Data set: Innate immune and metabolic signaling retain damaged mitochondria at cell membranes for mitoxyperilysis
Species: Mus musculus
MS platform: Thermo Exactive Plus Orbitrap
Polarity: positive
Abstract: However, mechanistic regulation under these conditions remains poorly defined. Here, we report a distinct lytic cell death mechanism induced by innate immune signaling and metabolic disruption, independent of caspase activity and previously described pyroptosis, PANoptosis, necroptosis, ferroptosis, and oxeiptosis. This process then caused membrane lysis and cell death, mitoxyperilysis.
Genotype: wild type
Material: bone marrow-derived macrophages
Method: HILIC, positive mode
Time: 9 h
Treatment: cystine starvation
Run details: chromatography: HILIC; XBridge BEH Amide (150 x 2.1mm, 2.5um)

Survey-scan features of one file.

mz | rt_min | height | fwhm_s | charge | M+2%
320.1295 | 19.78 | 8.3e5 | 14 | - | -
168.1381 | 19.78 | 2.7e5 | 135 | - | -
484.1358 | 19.78 | 2.5e5 | 12 | - | -
566.1384 | 19.78 | 2.4e5 | 9 | - | -
749.2786 | 19.82 | 1.8e6 | 19 | 1 | 10
793.2428 | 19.82 | 5.7e5 | 7 | 1 | -
181.1697 | 19.82 | 5.2e5 | 83 | - | -
610.1931 | 19.82 | 4.7e5 | 19 | - | -
528.1917 | 19.82 | 2.7e5 | 9 | - | -
427.0941 | 19.86 | 2.0e6 | 14 | 1 | 8
449.0761 | 19.86 | 1.7e6 | 12 | 1 | -
303.1766 | 19.86 | 1.6e6 | 12 | 1 | -
360.1107 | 19.86 | 1.3e6 | 14 | 1 | -
471.0582 | 19.86 | 8.4e5 | 12 | - | -
325.1583 | 19.86 | 6.2e5 | 12 | - | -
268.1374 | 19.86 | 5.6e5 | 14 | - | -
347.1403 | 19.86 | 5.4e5 | 12 | - | -
442.1138 | 19.86 | 5.4e5 | 14 | 1 | -
493.0401 | 19.86 | 4.9e5 | 12 | - | -
290.1191 | 19.86 | 4.7e5 | 14 | - | -
372.1219 | 19.86 | 3.9e5 | 12 | - | -
524.1174 | 19.86 | 3.8e5 | 14 | - | -
606.1200 | 19.86 | 3.6e5 | 14 | - | -
429.1435 | 19.86 | 2.9e5 | 9 | - | -
688.1212 | 19.86 | 2.9e5 | 12 | - | -
504.9961 | 19.86 | 2.4e5 | 16 | - | -
246.1555 | 19.90 | 2.8e6 | 14 | 1 | -
278.1079 | 19.90 | 1.7e6 | 14 | - | -
483.0140 | 19.90 | 3.7e5 | 16 | - | -
304.1606 | 19.94 | 2.8e6 | 12 | 1 | -
326.1424 | 19.94 | 6.8e5 | 14 | - | -
815.3823 | 19.94 | 3.3e5 | 9 | 3 | -
348.1243 | 19.94 | 3.2e5 | 9 | - | -
638.0505 | 19.97 | 5.8e5 | 19 | 1 | -
808.0551 | 19.97 | 4.7e5 | 12 | 3 | -
720.0531 | 19.97 | 2.6e5 | 19 | - | -
369.0552 | 19.97 | 2.6e5 | 21 | - | -
347.9950 | 19.97 | 2.6e5 | 26 | - | -
152.1432 | 19.97 | 2.3e5 | 83 | - | -
392.0423 | 20.01 | 2.2e6 | 21 | 1 | -
168.9635 | 20.01 | 1.9e6 | 26 | - | -
474.0455 | 20.01 | 1.6e6 | 21 | 1 | -
556.0480 | 20.01 | 9.1e5 | 21 | 1 | -
326.0131 | 20.01 | 3.7e5 | 30 | - | -
482.1972 | 20.05 | 1.7e6 | 14 | 1 | -
504.1793 | 20.05 | 1.6e6 | 12 | 1 | -
526.1613 | 20.05 | 4.4e5 | 14 | 1 | -
288.0575 | 20.05 | 3.6e5 | 28 | - | -
416.2240 | 20.05 | 2.7e5 | 12 | - | -
319.1343 | 20.09 | 2.1e6 | 12 | 1 | -
401.1372 | 20.09 | 2.0e6 | 12 | 1 | -
276.1546 | 20.09 | 1.9e6 | 16 | 1 | -
483.1405 | 20.09 | 9.0e5 | 12 | - | -
298.1364 | 20.09 | 8.8e5 | 16 | 1 | -
565.1432 | 20.09 | 4.6e5 | 12 | - | -
258.1441 | 20.09 | 4.5e5 | 12 | - | -
320.1183 | 20.09 | 3.5e5 | 16 | - | -
647.1455 | 20.09 | 3.4e5 | 12 | - | -
665.6902 | 20.13 | 5.0e5 | 12 | 3 | -
139.1229 | 20.13 | 4.4e5 | 110 | - | -
524.9625 | 20.13 | 4.2e5 | 12 | - | -
717.7021 | 20.13 | 4.0e5 | 9 | 3 | -
673.3505 | 20.13 | 3.0e5 | 7 | - | -
140.0680 | 20.17 | 1.2e6 | 155 | - | -
699.3718 | 20.17 | 7.8e5 | 9 | 3 | -
208.1805 | 20.17 | 6.8e5 | 117 | - | -
706.6989 | 20.17 | 3.8e5 | 9 | 3 | -
359.2027 | 20.17 | 3.5e5 | 14 | - | -
452.9043 | 20.17 | 3.1e5 | 9 | 3 | -
678.8516 | 20.17 | 2.7e5 | 12 | 2 | -
381.1845 | 20.17 | 2.4e5 | 12 | - | -
284.1209 | 20.17 | 2.3e5 | 21 | - | -
270.1416 | 20.21 | 8.3e5 | 14 | - | -
290.1450 | 20.21 | 6.7e5 | 28 | - | -
262.1391 | 20.21 | 6.1e5 | 31 | - | -
292.1234 | 20.21 | 3.8e5 | 12 | - | -
374.1263 | 20.21 | 3.5e5 | 12 | - | -
293.9987 | 20.21 | 3.4e5 | 72 | - | -
248.1598 | 20.25 | 2.1e6 | 21 | 1 | -
306.1139 | 20.25 | 6.4e5 | 12 | - | -
722.3811 | 20.25 | 3.2e5 | 14 | 3 | -
748.2945 | 20.29 | 2.0e6 | 10 | 1 | -
124.0868 | 20.29 | 4.2e5 | 17 | - | -
284.1321 | 20.33 | 2.3e6 | 12 | 1 | -
460.2505 | 20.33 | 1.4e6 | 14 | 1 | -
254.1217 | 20.33 | 7.4e5 | 12 | - | -
482.2325 | 20.33 | 7.2e5 | 12 | - | -
262.1131 | 20.33 | 6.8e5 | 9 | - | -
325.1584 | 20.33 | 4.2e5 | 12 | - | -
229.0497 | 20.33 | 2.8e5 | 31 | - | -
240.1313 | 20.37 | 2.6e6 | 12 | 1 | -
303.1766 | 20.37 | 1.6e6 | 14 | 1 | -
770.3597 | 20.37 | 6.9e5 | 9 | 3 | -
183.1491 | 20.37 | 2.5e5 | 88 | - | -
165.1385 | 20.37 | 2.4e5 | 89 | - | -
178.0585 | 20.41 | 1.1e6 | 62 | - | -
146.9816 | 20.41 | 9.1e5 | 54 | - | -
201.1231 | 20.41 | 3.9e5 | 14 | - | -
276.1546 | 20.45 | 3.2e6 | 24 | 1 | -
532.1866 | 20.45 | 1.2e6 | 9 | - | -
